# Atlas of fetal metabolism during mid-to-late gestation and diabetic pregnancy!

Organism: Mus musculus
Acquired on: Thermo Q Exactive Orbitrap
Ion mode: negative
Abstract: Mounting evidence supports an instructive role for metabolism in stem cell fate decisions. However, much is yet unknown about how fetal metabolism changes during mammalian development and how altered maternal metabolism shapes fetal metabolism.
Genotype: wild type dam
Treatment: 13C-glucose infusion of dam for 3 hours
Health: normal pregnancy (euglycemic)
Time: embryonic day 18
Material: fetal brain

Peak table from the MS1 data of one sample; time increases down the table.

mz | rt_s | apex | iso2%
143.0441 | 296 | 1.4e4 | -
122.0227 | 296 | 1.4e4 | -
169.0599 | 296 | 1.3e4 | -
229.0697 | 296 | 1.2e4 | -
203.0654 | 299 | 2.0e5 | -
182.9536 | 299 | 6.5e4 | -
176.0001 | 299 | 4.9e4 | -
126.9030 | 299 | 4.8e4 | -
146.0378 | 299 | 4.3e4 | -
216.0970 | 299 | 3.3e4 | -
209.0219 | 299 | 2.9e4 | -
266.0876 | 299 | 2.8e4 | -
134.0261 | 299 | 2.6e4 | -
184.9877 | 299 | 2.5e4 | -
106.0391 | 299 | 1.4e4 | -
127.0129 | 299 | 1.4e4 | -
320.1591 | 302 | 1.4e5 | -
369.0581 | 302 | 7.9e4 | -
124.9846 | 302 | 3.9e4 | -
404.1646 | 302 | 3.6e4 | -
241.0365 | 302 | 3.3e4 | -
168.0393 | 302 | 2.7e4 | -
407.1694 | 302 | 2.2e4 | -
174.0148 | 302 | 2.1e4 | -
359.0740 | 302 | 1.9e4 | -
219.0966 | 302 | 1.7e4 | -
342.1410 | 302 | 1.5e4 | -
230.9843 | 302 | 1.5e4 | -
230.1014 | 305 | 2.0e5 | -
414.1674 | 305 | 1.7e5 | -
298.9544 | 305 | 7.6e4 | -
336.0766 | 305 | 7.5e4 | -
299.0057 | 305 | 5.7e4 | -
265.0552 | 305 | 5.1e4 | -
180.0316 | 305 | 4.7e4 | -
315.0366 | 305 | 3.9e4 | -
125.9889 | 305 | 3.4e4 | -
146.9713 | 305 | 3.2e4 | -
116.0485 | 305 | 3.0e4 | -
351.0614 | 305 | 2.7e4 | -
436.1492 | 305 | 2.5e4 | -
141.0648 | 305 | 2.1e4 | -
94.9911 | 305 | 1.9e4 | -
367.1152 | 305 | 1.9e4 | -
142.0641 | 305 | 1.8e4 | -
199.0956 | 305 | 1.8e4 | -
393.0683 | 305 | 1.8e4 | -
204.0780 | 305 | 1.7e4 | -
415.0729 | 305 | 1.6e4 | -
80.0100 | 305 | 1.5e4 | -
268.0686 | 305 | 1.5e4 | -
282.2782 | 305 | 1.3e4 | -
155.0440 | 308 | 9.6e4 | -
315.0005 | 308 | 7.1e4 | -
122.9738 | 308 | 6.3e4 | -
154.0488 | 308 | 6.3e4 | -
259.1281 | 308 | 5.5e4 | -
320.0598 | 308 | 4.3e4 | -
125.0041 | 308 | 3.9e4 | -
389.0829 | 308 | 3.5e4 | -
392.1233 | 308 | 2.9e4 | -
457.1530 | 308 | 2.7e4 | -
203.1101 | 308 | 2.6e4 | -
316.0317 | 308 | 2.0e4 | -
340.1280 | 308 | 1.8e4 | -
114.9344 | 308 | 1.5e4 | -
221.0582 | 308 | 1.4e4 | -
264.0859 | 312 | 9.4e4 | -
338.0706 | 312 | 9.1e4 | -
225.0534 | 312 | 8.0e4 | -
373.0002 | 312 | 7.5e4 | -
425.1066 | 312 | 3.8e4 | -
346.0787 | 312 | 3.7e4 | -
303.0092 | 312 | 3.3e4 | -
183.0280 | 312 | 3.2e4 | -
348.0947 | 312 | 2.5e4 | -
420.1246 | 312 | 2.1e4 | -
347.0154 | 312 | 2.0e4 | -
373.0517 | 312 | 1.9e4 | -
186.9636 | 312 | 1.6e4 | -
243.1443 | 312 | 1.5e4 | -
176.0309 | 312 | 1.4e4 | -
317.0160 | 315 | 1.4e5 | -
389.0463 | 315 | 9.5e4 | -
221.0176 | 315 | 7.8e4 | -
410.1224 | 315 | 7.6e4 | -
121.0487 | 315 | 6.4e4 | -
182.9290 | 315 | 3.7e4 | -
381.0647 | 315 | 3.3e4 | -
199.0651 | 315 | 3.0e4 | -
399.0794 | 315 | 3.0e4 | -
129.0114 | 315 | 3.0e4 | -
390.0774 | 315 | 3.0e4 | -
293.1124 | 315 | 2.8e4 | -
187.0591 | 315 | 2.2e4 | -
422.1402 | 315 | 1.6e4 | -
236.1718 | 315 | 1.6e4 | -
193.0344 | 315 | 1.5e4 | -
388.0784 | 315 | 1.3e4 | -
191.0454 | 318 | 1.0e5 | -
